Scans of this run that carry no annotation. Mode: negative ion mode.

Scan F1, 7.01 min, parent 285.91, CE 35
ABUNDANT (above 50% of base peak): 239.93
LOW ABUNDANCE (below 15%): 242.05 257.82 268.40

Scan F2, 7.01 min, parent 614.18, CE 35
ABUNDANT (above 50% of base peak): 583.79
LESS ABUNDANT (15-50%): 467.98 508.54 524.03 539.89 566.08 568.02 569.82 604.70
LOW ABUNDANCE (below 15%): 578.83

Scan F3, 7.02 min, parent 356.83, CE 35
ABUNDANT (above 50% of base peak): 294.88
LESS ABUNDANT (15-50%): 310.93 312.98
LOW ABUNDANCE (below 15%): 174.93 250.99 269.04 312.36 320.44 329.08 339.06

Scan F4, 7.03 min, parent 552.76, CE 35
ABUNDANT (above 50% of base peak): 452.39 464.64 479.13 529.63
LESS ABUNDANT (15-50%): 213.18 473.93 488.96 506.72 526.27 534.44

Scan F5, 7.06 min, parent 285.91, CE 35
ABUNDANT (above 50% of base peak): 239.89
LOW ABUNDANCE (below 15%): 267.68

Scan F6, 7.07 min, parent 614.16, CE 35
ABUNDANT (above 50% of base peak): 523.68 541.88 567.90 569.78 590.53 596.97
LESS ABUNDANT (15-50%): 525.84 539.66 568.71 598.79

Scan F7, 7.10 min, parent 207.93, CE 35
ABUNDANT (above 50% of base peak): 145.83 163.92
LESS ABUNDANT (15-50%): 163.25
LOW ABUNDANCE (below 15%): 101.89 161.95 179.75

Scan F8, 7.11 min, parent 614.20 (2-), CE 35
ABUNDANT (above 50% of base peak): 468.76 523.81 526.89 538.57 567.83 591.84
LESS ABUNDANT (15-50%): 453.00 500.35 569.88

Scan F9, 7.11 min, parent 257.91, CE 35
ABUNDANT (above 50% of base peak): 221.93 239.97
LESS ABUNDANT (15-50%): 211.92 214.03 219.91
LOW ABUNDANCE (below 15%): 143.15 168.24 172.43 230.29 239.12

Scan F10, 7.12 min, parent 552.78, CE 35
ABUNDANT (above 50% of base peak): 508.46 540.13 544.37
LESS ABUNDANT (15-50%): 312.93 404.95 462.61 479.22 480.02 490.54 496.57

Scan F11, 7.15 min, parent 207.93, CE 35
ABUNDANT (above 50% of base peak): 145.88 163.92
LOW ABUNDANCE (below 15%): 118.07 161.87 163.23 164.71 188.92 189.90

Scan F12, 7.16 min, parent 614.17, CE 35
ABUNDANT (above 50% of base peak): 485.04 523.75
LESS ABUNDANT (15-50%): 325.24 467.75 469.01 568.58 569.99 586.56 592.76
LOW ABUNDANCE (below 15%): 591.35

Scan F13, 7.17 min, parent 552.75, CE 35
ABUNDANT (above 50% of base peak): 417.00 490.88 492.32 523.36 530.08 534.65
LESS ABUNDANT (15-50%): 462.77 506.61 526.96

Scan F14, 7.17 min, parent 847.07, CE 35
ABUNDANT (above 50% of base peak): 361.97 809.98 840.46
LESS ABUNDANT (15-50%): 800.62

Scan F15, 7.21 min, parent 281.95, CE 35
ABUNDANT (above 50% of base peak): 235.98
LOW ABUNDANCE (below 15%): 126.88 198.01 207.83 237.77 245.89 253.57 263.91 272.91 281.88

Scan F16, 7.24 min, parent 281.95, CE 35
ABUNDANT (above 50% of base peak): 236.01
LOW ABUNDANCE (below 15%): 213.85 225.88 226.95 237.13 237.92 244.05 263.96 267.03

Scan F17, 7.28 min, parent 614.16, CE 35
ABUNDANT (above 50% of base peak): 591.18
LESS ABUNDANT (15-50%): 523.42 569.79 581.66
LOW ABUNDANCE (below 15%): 467.58 560.67 568.98 570.76

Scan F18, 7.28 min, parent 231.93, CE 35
ABUNDANT (above 50% of base peak): 187.94
LOW ABUNDANCE (below 15%): 158.08 213.32

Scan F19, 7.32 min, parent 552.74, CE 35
ABUNDANT (above 50% of base peak): 464.89 507.34 517.07 519.83 534.88
LESS ABUNDANT (15-50%): 463.52 478.95 506.26 531.97 552.71

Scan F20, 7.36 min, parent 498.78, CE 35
ABUNDANT (above 50% of base peak): 352.83 409.15
LESS ABUNDANT (15-50%): 190.99 452.25 452.94 472.13
LOW ABUNDANCE (below 15%): 441.57 442.83 443.91 481.98

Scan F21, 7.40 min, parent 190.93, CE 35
ABUNDANT (above 50% of base peak): 146.85

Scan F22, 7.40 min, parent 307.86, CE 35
ABUNDANT (above 50% of base peak): 263.82
LOW ABUNDANCE (below 15%): 160.89 215.78 217.89 219.89 235.62 261.55 262.23 290.02

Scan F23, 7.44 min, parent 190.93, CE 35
ABUNDANT (above 50% of base peak): 146.95
LOW ABUNDANCE (below 15%): 102.94

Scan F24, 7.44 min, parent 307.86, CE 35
ABUNDANT (above 50% of base peak): 263.84
LOW ABUNDANCE (below 15%): 216.06 217.99 219.79 235.80 261.91

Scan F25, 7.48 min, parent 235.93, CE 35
ABUNDANT (above 50% of base peak): 145.87
LOW ABUNDANCE (below 15%): 101.87 147.92 191.11 191.80 221.02

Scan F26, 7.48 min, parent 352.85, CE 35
ABUNDANT (above 50% of base peak): 262.91
LESS ABUNDANT (15-50%): 264.89 308.90
LOW ABUNDANCE (below 15%): 190.97 218.84 279.03 280.75 306.94 308.27 334.84

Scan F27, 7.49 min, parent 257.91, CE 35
ABUNDANT (above 50% of base peak): 212.05 239.79
LESS ABUNDANT (15-50%): 189.94 220.02 221.94
LOW ABUNDANCE (below 15%): 173.05 211.03 213.26 215.34 220.92

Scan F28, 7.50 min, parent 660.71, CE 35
ABUNDANT (above 50% of base peak): 352.81
LESS ABUNDANT (15-50%): 262.98 542.98 570.78
LOW ABUNDANCE (below 15%): 272.05 325.44 585.07 617.17 621.56 634.33

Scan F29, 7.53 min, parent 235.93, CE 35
ABUNDANT (above 50% of base peak): 145.85
LESS ABUNDANT (15-50%): 191.76
LOW ABUNDANCE (below 15%): 101.75

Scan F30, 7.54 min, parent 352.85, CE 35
ABUNDANT (above 50% of base peak): 262.82
LESS ABUNDANT (15-50%): 308.89
LOW ABUNDANCE (below 15%): 174.81 191.00 218.94 264.97 306.96

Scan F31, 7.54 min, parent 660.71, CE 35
ABUNDANT (above 50% of base peak): 352.99
LESS ABUNDANT (15-50%): 570.91 592.85 624.68 637.31
LOW ABUNDANCE (below 15%): 469.85 576.59 614.55 633.28 642.70

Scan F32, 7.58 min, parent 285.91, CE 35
ABUNDANT (above 50% of base peak): 239.88
LOW ABUNDANCE (below 15%): 197.97 226.30 241.72 257.87

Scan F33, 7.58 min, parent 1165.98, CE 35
ABUNDANT (above 50% of base peak): 1006.19 1101.05 1166.13
LESS ABUNDANT (15-50%): 1097.24 1142.45
LOW ABUNDANCE (below 15%): 661.36 906.43

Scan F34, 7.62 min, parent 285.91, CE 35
ABUNDANT (above 50% of base peak): 239.99
LOW ABUNDANCE (below 15%): 242.02 267.44

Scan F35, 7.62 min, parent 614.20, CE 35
ABUNDANT (above 50% of base peak): 467.77 567.59 590.78 614.29
LESS ABUNDANT (15-50%): 433.78 469.90 523.86 601.79
LOW ABUNDANCE (below 15%): 569.80

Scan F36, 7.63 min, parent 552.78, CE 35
ABUNDANT (above 50% of base peak): 506.87 544.74
LESS ABUNDANT (15-50%): 418.78 522.75 529.26 534.94 552.79
LOW ABUNDANCE (below 15%): 392.03 492.12

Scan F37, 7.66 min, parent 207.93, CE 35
ABUNDANT (above 50% of base peak): 145.82 163.72
LOW ABUNDANCE (below 15%): 101.86 117.94 135.85 153.97 162.01 166.01 166.72 180.90

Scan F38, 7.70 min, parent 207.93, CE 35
ABUNDANT (above 50% of base peak): 145.89 163.92
LESS ABUNDANT (15-50%): 163.21
LOW ABUNDANCE (below 15%): 133.93 161.94

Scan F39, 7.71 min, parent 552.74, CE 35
ABUNDANT (above 50% of base peak): 507.12 538.28 543.79
LESS ABUNDANT (15-50%): 246.91 478.99 507.83 508.69 525.72 535.62 536.96

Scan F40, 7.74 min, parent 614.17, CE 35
ABUNDANT (above 50% of base peak): 307.99 605.22
LESS ABUNDANT (15-50%): 356.77 596.22 597.14
LOW ABUNDANCE (below 15%): 467.96 469.85 553.11 567.54 569.07

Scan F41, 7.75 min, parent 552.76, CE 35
ABUNDANT (above 50% of base peak): 407.11 506.72 530.99
LESS ABUNDANT (15-50%): 423.71 491.82 521.29 535.83

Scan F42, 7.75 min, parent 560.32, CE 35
ABUNDANT (above 50% of base peak): 469.92 470.97 513.84 515.73 541.77
LESS ABUNDANT (15-50%): 454.18 473.87 497.97 514.92 520.79

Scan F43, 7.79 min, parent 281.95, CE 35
ABUNDANT (above 50% of base peak): 235.82
LOW ABUNDANCE (below 15%): 210.73 232.15 237.36 238.02 245.67 259.38 263.84 264.54

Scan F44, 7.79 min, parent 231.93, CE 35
ABUNDANT (above 50% of base peak): 187.97
LOW ABUNDANCE (below 15%): 143.82 186.02 190.22 213.96

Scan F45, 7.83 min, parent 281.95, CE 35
ABUNDANT (above 50% of base peak): 235.99
LOW ABUNDANCE (below 15%): 264.01

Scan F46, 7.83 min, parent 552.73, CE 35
ABUNDANT (above 50% of base peak): 506.62 529.60
LESS ABUNDANT (15-50%): 205.03 406.97 508.67 517.32 524.64 531.30 534.81 553.04

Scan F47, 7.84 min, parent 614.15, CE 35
ABUNDANT (above 50% of base peak): 569.65
LESS ABUNDANT (15-50%): 217.95 523.65 539.85 567.57 590.60
LOW ABUNDANCE (below 15%): 526.76 537.87 592.30

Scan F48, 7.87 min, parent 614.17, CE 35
ABUNDANT (above 50% of base peak): 568.99 604.72 605.84
LESS ABUNDANT (15-50%): 523.96 524.77 529.81 570.42 595.97
LOW ABUNDANCE (below 15%): 567.74

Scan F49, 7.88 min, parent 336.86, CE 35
ABUNDANT (above 50% of base peak): 190.94 292.90
LESS ABUNDANT (15-50%): 146.79 262.93 290.89
LOW ABUNDANCE (below 15%): 189.05 207.23 227.37 249.26 274.83

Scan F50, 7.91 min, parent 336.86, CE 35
ABUNDANT (above 50% of base peak): 191.02 292.94
LESS ABUNDANT (15-50%): 262.80 291.04
LOW ABUNDANCE (below 15%): 147.00 192.99 207.04 274.93 305.85 314.73

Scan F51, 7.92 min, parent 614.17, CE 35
ABUNDANT (above 50% of base peak): 206.95 482.00 523.90 525.01 555.67 567.82 568.75 603.81
LESS ABUNDANT (15-50%): 570.51 598.96

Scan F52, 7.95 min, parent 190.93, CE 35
ABUNDANT (above 50% of base peak): 146.92

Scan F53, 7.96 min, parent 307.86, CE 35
ABUNDANT (above 50% of base peak): 263.79
LOW ABUNDANCE (below 15%): 165.06 215.86 217.94 235.69 238.87 245.84 261.34 262.17

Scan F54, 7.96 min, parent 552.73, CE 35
ABUNDANT (above 50% of base peak): 464.77 480.95 524.86 529.36 545.93
LESS ABUNDANT (15-50%): 506.10 507.08 525.70 533.69 550.59

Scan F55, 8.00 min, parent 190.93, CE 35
ABUNDANT (above 50% of base peak): 146.93
LOW ABUNDANCE (below 15%): 162.90

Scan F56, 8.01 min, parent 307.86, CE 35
ABUNDANT (above 50% of base peak): 263.88
LOW ABUNDANCE (below 15%): 215.91 217.83 219.99 261.03

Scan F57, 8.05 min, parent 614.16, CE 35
ABUNDANT (above 50% of base peak): 467.94 524.03 525.73 563.20 569.50 596.03
LESS ABUNDANT (15-50%): 533.52 550.45 567.76

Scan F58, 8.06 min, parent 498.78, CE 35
ABUNDANT (above 50% of base peak): 352.90 453.19 480.71 490.08
LESS ABUNDANT (15-50%): 191.05 306.17 308.11 408.85 414.72 499.07

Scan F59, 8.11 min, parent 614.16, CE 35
ABUNDANT (above 50% of base peak): 469.81 523.72 524.78 526.60
LESS ABUNDANT (15-50%): 467.86 525.87 560.44 569.85 596.97 604.79

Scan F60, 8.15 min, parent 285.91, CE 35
ABUNDANT (above 50% of base peak): 239.94
LOW ABUNDANCE (below 15%): 197.92 217.06 241.95 256.02 267.97

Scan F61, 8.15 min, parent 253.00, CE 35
ABUNDANT (above 50% of base peak): 207.06
LOW ABUNDANCE (below 15%): 118.80 163.03 164.97 208.84

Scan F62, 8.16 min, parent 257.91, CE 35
ABUNDANT (above 50% of base peak): 221.98 239.89
LESS ABUNDANT (15-50%): 211.04 212.00 214.08 219.89 243.03
LOW ABUNDANCE (below 15%): 195.96 240.99 242.31

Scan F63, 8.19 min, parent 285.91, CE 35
ABUNDANT (above 50% of base peak): 239.94
LOW ABUNDANCE (below 15%): 226.26 238.85 241.55 257.33 268.30 271.22

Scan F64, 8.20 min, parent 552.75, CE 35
ABUNDANT (above 50% of base peak): 462.84 506.82 529.45
LESS ABUNDANT (15-50%): 407.05 443.43 478.88 483.65 508.28 530.09

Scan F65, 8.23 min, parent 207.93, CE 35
ABUNDANT (above 50% of base peak): 145.83 163.87
LESS ABUNDANT (15-50%): 163.21
LOW ABUNDANCE (below 15%): 101.77 119.96 123.09 161.97 189.75

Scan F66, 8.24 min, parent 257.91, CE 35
ABUNDANT (above 50% of base peak): 239.95
LESS ABUNDANT (15-50%): 212.16 219.99 221.90
LOW ABUNDANCE (below 15%): 172.68 197.24 211.09 213.80 228.14 229.24

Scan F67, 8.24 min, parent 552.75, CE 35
ABUNDANT (above 50% of base peak): 317.91 407.19 418.64 506.75 508.01 535.10
LESS ABUNDANT (15-50%): 478.84 490.63 521.04
LOW ABUNDANCE (below 15%): 508.99

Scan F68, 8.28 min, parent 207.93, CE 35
ABUNDANT (above 50% of base peak): 145.90 163.81
LOW ABUNDANCE (below 15%): 161.96 181.08 189.89 193.28

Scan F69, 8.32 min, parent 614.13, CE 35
ABUNDANT (above 50% of base peak): 529.78 567.97 569.77
LESS ABUNDANT (15-50%): 465.90 468.05 515.09 523.88 525.84 590.65
LOW ABUNDANCE (below 15%): 599.26

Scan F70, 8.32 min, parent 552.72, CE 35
ABUNDANT (above 50% of base peak): 479.11 506.77
LESS ABUNDANT (15-50%): 491.03 522.86 530.17
LOW ABUNDANCE (below 15%): 464.59 508.95 534.26 535.21

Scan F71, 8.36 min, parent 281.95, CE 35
ABUNDANT (above 50% of base peak): 235.92
LOW ABUNDANCE (below 15%): 193.87 220.01 237.96 263.65

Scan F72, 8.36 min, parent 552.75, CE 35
ABUNDANT (above 50% of base peak): 478.90
LESS ABUNDANT (15-50%): 490.47 516.97 529.32 531.42
LOW ABUNDANCE (below 15%): 213.01 462.83 484.87 506.61 524.78

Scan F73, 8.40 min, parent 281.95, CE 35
ABUNDANT (above 50% of base peak): 235.90
LOW ABUNDANCE (below 15%): 237.85 253.90 255.03 263.93

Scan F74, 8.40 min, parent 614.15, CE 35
ABUNDANT (above 50% of base peak): 567.99 592.43
LESS ABUNDANT (15-50%): 523.61 525.97 569.64 586.97 595.30
LOW ABUNDANCE (below 15%): 517.41

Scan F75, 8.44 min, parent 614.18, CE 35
ABUNDANT (above 50% of base peak): 525.89 567.85 568.66 570.46 590.94 596.07 604.83
LESS ABUNDANT (15-50%): 453.92 467.79 523.76

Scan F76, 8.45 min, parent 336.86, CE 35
ABUNDANT (above 50% of base peak): 190.91 292.70
LESS ABUNDANT (15-50%): 207.22 290.86
LOW ABUNDANCE (below 15%): 146.84 189.07 263.03 306.76 308.93 319.08

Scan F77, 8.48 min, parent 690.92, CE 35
ABUNDANT (above 50% of base peak): 554.93 644.80 681.85 682.71
LESS ABUNDANT (15-50%): 451.23 590.66 666.86 670.65 672.65 683.90

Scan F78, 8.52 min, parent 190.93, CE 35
ABUNDANT (above 50% of base peak): 146.85

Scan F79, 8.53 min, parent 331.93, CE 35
ABUNDANT (above 50% of base peak): 285.93
LESS ABUNDANT (15-50%): 303.61 317.09
LOW ABUNDANCE (below 15%): 160.85 239.97 256.48 261.90 288.03 289.00 313.61

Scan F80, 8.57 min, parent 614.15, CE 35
ABUNDANT (above 50% of base peak): 467.45 523.91 526.07 541.03 565.53 590.95 592.26 605.64 606.24 614.02

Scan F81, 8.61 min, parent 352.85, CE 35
ABUNDANT (above 50% of base peak): 262.88
LESS ABUNDANT (15-50%): 264.95 308.85
LOW ABUNDANCE (below 15%): 190.86 218.95 261.21 273.20 280.71 307.06 334.76

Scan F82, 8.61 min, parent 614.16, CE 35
ABUNDANT (above 50% of base peak): 514.99 523.82
LESS ABUNDANT (15-50%): 568.85 587.50 595.72
LOW ABUNDANCE (below 15%): 434.08

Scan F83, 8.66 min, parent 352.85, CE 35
ABUNDANT (above 50% of base peak): 262.92
LESS ABUNDANT (15-50%): 264.92 308.88
LOW ABUNDANCE (below 15%): 162.93 190.83 218.90 234.61 307.05 334.91 349.84

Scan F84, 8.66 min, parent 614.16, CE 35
ABUNDANT (above 50% of base peak): 523.74 567.78 570.06 591.29
LESS ABUNDANT (15-50%): 305.67 582.18
LOW ABUNDANCE (below 15%): 529.90

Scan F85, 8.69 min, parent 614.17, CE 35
ABUNDANT (above 50% of base peak): 523.78 595.72
LESS ABUNDANT (15-50%): 592.62 605.80
LOW ABUNDANCE (below 15%): 522.89 526.07 568.10 570.74 590.66

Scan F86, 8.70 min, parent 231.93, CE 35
ABUNDANT (above 50% of base peak): 187.88
LOW ABUNDANCE (below 15%): 157.63 159.80 186.07 206.07

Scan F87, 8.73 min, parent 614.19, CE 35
ABUNDANT (above 50% of base peak): 568.04 570.08 583.44
LESS ABUNDANT (15-50%): 391.08 411.70 558.51 577.80 586.63 596.91 604.92

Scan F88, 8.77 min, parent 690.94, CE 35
ABUNDANT (above 50% of base peak): 616.48 644.69 660.55
LESS ABUNDANT (15-50%): 550.17 637.99

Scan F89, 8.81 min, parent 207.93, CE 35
ABUNDANT (above 50% of base peak): 145.91 163.83
LOW ABUNDANCE (below 15%): 133.89 139.15 161.88 181.18

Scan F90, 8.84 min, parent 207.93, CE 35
ABUNDANT (above 50% of base peak): 145.91 163.78
LOW ABUNDANCE (below 15%): 119.87 161.98

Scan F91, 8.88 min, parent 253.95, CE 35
ABUNDANT (above 50% of base peak): 207.91 235.94
LESS ABUNDANT (15-50%): 209.83 217.91
LOW ABUNDANCE (below 15%): 89.61 165.02 191.99 206.00 226.45 239.07

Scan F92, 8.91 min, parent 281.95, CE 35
ABUNDANT (above 50% of base peak): 235.95
LOW ABUNDANCE (below 15%): 245.63 253.90 263.79 281.73

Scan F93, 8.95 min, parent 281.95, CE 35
ABUNDANT (above 50% of base peak): 235.91
LOW ABUNDANCE (below 15%): 238.09 263.87 281.94

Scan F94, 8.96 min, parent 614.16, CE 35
ABUNDANT (above 50% of base peak): 308.03 523.80 556.69 568.55
LESS ABUNDANT (15-50%): 569.95 571.06
LOW ABUNDANCE (below 15%): 525.72 552.83

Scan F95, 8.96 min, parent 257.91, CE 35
ABUNDANT (above 50% of base peak): 221.89 239.95
LESS ABUNDANT (15-50%): 212.19 219.84 239.30
LOW ABUNDANCE (below 15%): 144.08 179.21 213.37 213.98 243.12

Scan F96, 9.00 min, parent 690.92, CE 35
ABUNDANT (above 50% of base peak): 543.16 644.78 672.22
LESS ABUNDANT (15-50%): 600.69 617.68 660.42 690.98
LOW ABUNDANCE (below 15%): 341.32

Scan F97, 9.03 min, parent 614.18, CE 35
ABUNDANT (above 50% of base peak): 583.55
LESS ABUNDANT (15-50%): 337.10 523.10 566.40 567.72 595.86 596.80
LOW ABUNDANCE (below 15%): 542.97 592.18

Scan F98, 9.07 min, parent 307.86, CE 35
ABUNDANT (above 50% of base peak): 263.87
LOW ABUNDANCE (below 15%): 215.97 217.71 222.14 235.62 261.04 262.32 285.53

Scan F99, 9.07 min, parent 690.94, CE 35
ABUNDANT (above 50% of base peak): 669.80 682.26
LESS ABUNDANT (15-50%): 523.21 544.08 644.77 646.48 662.42 690.73

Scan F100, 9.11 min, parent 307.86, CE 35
ABUNDANT (above 50% of base peak): 263.85
LOW ABUNDANCE (below 15%): 215.78 217.89 235.79 245.82 261.06 261.91 269.45 289.93

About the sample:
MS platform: LTQ-FT (Thermo Fisher Scientific)
Run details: blank injection
Data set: LC-MS analysis of parsley
